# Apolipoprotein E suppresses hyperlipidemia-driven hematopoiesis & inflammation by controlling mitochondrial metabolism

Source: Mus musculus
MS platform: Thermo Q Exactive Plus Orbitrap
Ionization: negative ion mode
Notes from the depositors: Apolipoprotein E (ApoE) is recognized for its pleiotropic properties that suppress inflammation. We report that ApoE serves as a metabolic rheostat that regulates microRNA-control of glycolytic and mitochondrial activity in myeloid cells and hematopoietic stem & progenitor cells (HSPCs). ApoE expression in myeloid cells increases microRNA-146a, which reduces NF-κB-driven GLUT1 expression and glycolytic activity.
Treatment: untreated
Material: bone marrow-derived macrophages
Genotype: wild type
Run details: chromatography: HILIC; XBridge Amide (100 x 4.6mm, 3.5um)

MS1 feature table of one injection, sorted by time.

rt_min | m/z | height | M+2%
14.70 | 60.0199 | 5.7e4 | -
14.70 | 220.9962 | 5.0e4 | -
14.73 | 130.9575 | 1.1e6 | -
14.73 | 742.0727 | 1.8e5 | -
14.73 | 158.9115 | 1.2e5 | -
14.73 | 283.1192 | 4.2e4 | -
14.75 | 346.8795 | 8.3e4 | -
14.78 | 328.9596 | 2.7e5 | -
14.78 | 318.5124 | 8.4e4 | -
14.78 | 254.9756 | 4.6e4 | -
14.81 | 125.9004 | 1.1e5 | -
14.81 | 158.9117 | 1.1e5 | -
14.87 | 227.1016 | 3.3e5 | -
14.87 | 141.0117 | 1.5e5 | -
14.87 | 330.9565 | 1.2e5 | -
14.87 | 141.0626 | 7.4e4 | -
14.87 | 319.0641 | 6.8e4 | -
14.87 | 145.0924 | 6.4e4 | -
14.92 | 241.0865 | 2.3e5 | -
14.92 | 243.0754 | 1.4e5 | -
14.92 | 145.0933 | 7.1e4 | -
14.92 | 145.1044 | 6.5e4 | -
14.92 | 146.0956 | 5.7e4 | -
14.92 | 145.1033 | 4.4e4 | -
14.95 | 554.1252 | 4.2e4 | -
14.98 | 88.9884 | 1.8e5 | -
14.98 | 159.1141 | 1.2e5 | -
14.98 | 671.0858 | 8.6e4 | -
14.98 | 233.0307 | 5.7e4 | -
14.98 | 137.8922 | 5.7e4 | -
14.98 | 569.5569 | 5.6e4 | -
14.98 | 145.2805 | 4.3e4 | -
15.01 | 306.0672 | 5.0e5 | -
15.01 | 633.1308 | 4.9e5 | 9
15.01 | 136.8919 | 4.3e5 | -
15.01 | 111.0089 | 3.4e5 | -
15.01 | 649.1042 | 3.2e5 | 16
15.01 | 112.0406 | 2.6e5 | -
15.01 | 163.0251 | 2.4e5 | -
15.01 | 175.0251 | 2.2e5 | -
15.01 | 190.0183 | 2.0e5 | -
15.01 | 205.0356 | 2.0e5 | -
15.01 | 67.9079 | 1.8e5 | -
15.01 | 316.0611 | 1.7e5 | -
15.01 | 149.0094 | 1.6e5 | -
15.01 | 135.8950 | 1.5e5 | -
15.01 | 145.0145 | 1.3e5 | -
15.01 | 161.0095 | 1.2e5 | -
15.01 | 67.9069 | 9.4e4 | -
15.01 | 189.0408 | 9.3e4 | -
15.01 | 118.9989 | 9.0e4 | -
15.01 | 655.1117 | 8.0e4 | -
15.01 | 174.0410 | 8.0e4 | -
15.01 | 324.0423 | 6.9e4 | -
15.01 | 333.0294 | 6.6e4 | -
15.01 | 203.0568 | 6.3e4 | -
15.01 | 173.0090 | 6.0e4 | -
15.01 | 61.0204 | 5.8e4 | -
15.01 | 327.0512 | 5.5e4 | -
15.01 | 693.0695 | 4.9e4 | -
15.01 | 188.0567 | 4.5e4 | -
15.01 | 193.0358 | 4.4e4 | -
15.01 | 321.0654 | 4.1e4 | -
15.03 | 122.0249 | 7.5e4 | -
15.03 | 667.0679 | 4.0e4 | -
15.09 | 388.5419 | 1.0e5 | -
15.12 | 158.9256 | 8.1e4 | -
15.18 | 446.1913 | 4.2e4 | -
15.21 | 76.9703 | 5.8e4 | -
15.23 | 125.9003 | 1.2e5 | -
15.23 | 154.9959 | 1.1e5 | -
15.29 | 535.0848 | 2.0e5 | -
15.29 | 141.0126 | 1.8e5 | -
15.29 | 386.0958 | 1.6e5 | -
15.29 | 119.0316 | 8.3e4 | -
15.29 | 156.9858 | 4.3e4 | -
15.29 | 89.0275 | 4.1e4 | -
15.32 | 482.9620 | 5.3e5 | -
15.32 | 402.9959 | 3.7e5 | -
15.32 | 240.9773 | 2.0e5 | -
15.32 | 158.9119 | 1.0e5 | -
15.32 | 504.9440 | 1.0e5 | -
15.32 | 281.9726 | 1.0e5 | -
15.32 | 251.9621 | 9.5e4 | -
15.32 | 520.9178 | 6.4e4 | -
15.32 | 289.9614 | 4.6e4 | -
15.35 | 252.9992 | 9.9e4 | -
15.35 | 333.0834 | 4.7e4 | -
15.35 | 157.1960 | 4.1e4 | -
15.38 | 307.1516 | 6.3e4 | -
15.43 | 141.0117 | 1.7e5 | -
15.43 | 135.0204 | 7.1e4 | -
15.46 | 133.0145 | 1.1e6 | -
15.49 | 141.0075 | 4.3e4 | -
15.55 | 140.8444 | 4.8e4 | -
15.55 | 316.9827 | 4.3e4 | -
15.58 | 141.0230 | 1.5e5 | -
15.60 | 141.0624 | 6.3e4 | -
15.66 | 140.8421 | 1.3e5 | -
15.66 | 158.9118 | 9.1e4 | -
15.66 | 122.0249 | 8.4e4 | -
15.66 | 140.9731 | 5.7e4 | -
15.66 | 88.9371 | 5.0e4 | -
15.66 | 154.9299 | 4.2e4 | -
15.69 | 133.0145 | 1.0e6 | -
15.69 | 154.9960 | 1.2e5 | -
15.81 | 130.9575 | 1.1e6 | -
15.81 | 481.9781 | 1.8e5 | -
15.81 | 158.9115 | 1.1e5 | -
15.81 | 402.0118 | 9.7e4 | -
15.81 | 281.4806 | 8.2e4 | -
15.81 | 198.9758 | 4.2e4 | -
15.84 | 116.9287 | 8.5e5 | -
15.84 | 92.9281 | 2.0e5 | -
15.86 | 278.0105 | 5.7e4 | -
16.01 | 140.8418 | 1.2e5 | -
16.01 | 154.9959 | 1.0e5 | -
16.04 | 141.0116 | 1.4e5 | -
16.04 | 76.9704 | 5.8e4 | -
16.07 | 338.9897 | 8.8e4 | -
16.10 | 133.0145 | 9.5e5 | -
16.10 | 122.0249 | 7.9e4 | -
16.12 | 521.9840 | 2.6e5 | -
16.12 | 301.4837 | 1.2e5 | -
16.12 | 158.9119 | 1.1e5 | -
16.12 | 442.0181 | 1.0e5 | -
16.12 | 598.1843 | 8.3e4 | -
16.12 | 442.8675 | 5.3e4 | -
16.15 | 271.4730 | 4.3e4 | -
16.21 | 292.8918 | 8.7e4 | -
16.21 | 140.9730 | 5.3e4 | -
16.27 | 122.0248 | 7.4e4 | -
16.38 | 154.9958 | 1.2e5 | -
16.38 | 76.9703 | 6.1e4 | -
16.41 | 310.9025 | 3.2e5 | -
16.41 | 125.9004 | 1.3e5 | -
16.44 | 130.9575 | 9.7e5 | -
16.47 | 336.8991 | 9.3e4 | -
16.47 | 122.0247 | 8.4e4 | -
16.47 | 61.0204 | 5.8e4 | -
16.47 | 574.6929 | 5.8e4 | -
16.50 | 141.0120 | 1.3e5 | -
16.50 | 158.9119 | 1.0e5 | -
16.50 | 544.6798 | 8.8e4 | -
16.59 | 323.1467 | 1.0e5 | -
16.61 | 158.9119 | 1.1e5 | -
16.64 | 140.8443 | 6.2e4 | -
16.67 | 61.0204 | 5.2e4 | -
16.70 | 310.9570 | 7.7e4 | -
16.73 | 134.8949 | 8.0e5 | -
16.73 | 125.9004 | 1.3e5 | -
16.73 | 370.8696 | 1.1e5 | -
16.73 | 311.9020 | 7.6e4 | -
16.73 | 278.0107 | 5.0e4 | -
16.84 | 60.0199 | 5.7e4 | -
16.84 | 140.2397 | 5.4e4 | -
16.84 | 154.1070 | 4.3e4 | -
16.84 | 310.9486 | 4.1e4 | -
16.93 | 198.9089 | 8.8e4 | -
16.96 | 122.0248 | 7.3e4 | -
16.99 | 130.9575 | 1.0e6 | -
16.99 | 158.9120 | 1.1e5 | -
17.02 | 140.8419 | 1.0e5 | -
17.02 | 312.8994 | 5.6e4 | -
17.05 | 141.1916 | 1.1e5 | -
17.05 | 155.2030 | 9.3e4 | -
17.05 | 154.8000 | 8.3e4 | -
17.05 | 119.1704 | 7.3e4 | -
17.05 | 89.1122 | 5.7e4 | -
17.05 | 88.9371 | 4.8e4 | -
17.08 | 76.9703 | 7.4e4 | -
17.08 | 61.0197 | 6.2e4 | -
17.10 | 130.9575 | 9.9e5 | -
17.10 | 141.0119 | 1.2e5 | -
17.10 | 155.0741 | 4.6e4 | -
17.13 | 134.8949 | 8.8e5 | -
17.19 | 130.9575 | 9.8e5 | -
17.19 | 116.9287 | 8.0e5 | -
17.19 | 154.9296 | 4.5e4 | -
17.25 | 89.0275 | 4.6e4 | -
17.28 | 125.9003 | 1.3e5 | -
17.31 | 356.0946 | 4.4e4 | -
17.34 | 303.0675 | 7.9e4 | -
17.34 | 306.0236 | 4.9e4 | -
17.37 | 158.9117 | 9.0e4 | -
17.40 | 271.0413 | 1.9e5 | -
17.40 | 273.0569 | 1.5e5 | -
17.40 | 343.0530 | 1.2e5 | -
17.40 | 267.0546 | 6.5e4 | -
17.40 | 261.0381 | 5.8e4 | -
17.40 | 280.0077 | 5.5e4 | -
17.40 | 197.9984 | 4.5e4 | -
17.42 | 122.0249 | 8.6e4 | -
17.42 | 278.0108 | 8.0e4 | -
17.42 | 314.0837 | 7.6e4 | -
17.42 | 321.0655 | 6.2e4 | -
17.42 | 399.1081 | 4.6e4 | -
17.51 | 130.9575 | 1.1e6 | -
17.51 | 190.9707 | 1.0e5 | -
17.51 | 309.1017 | 9.4e4 | -
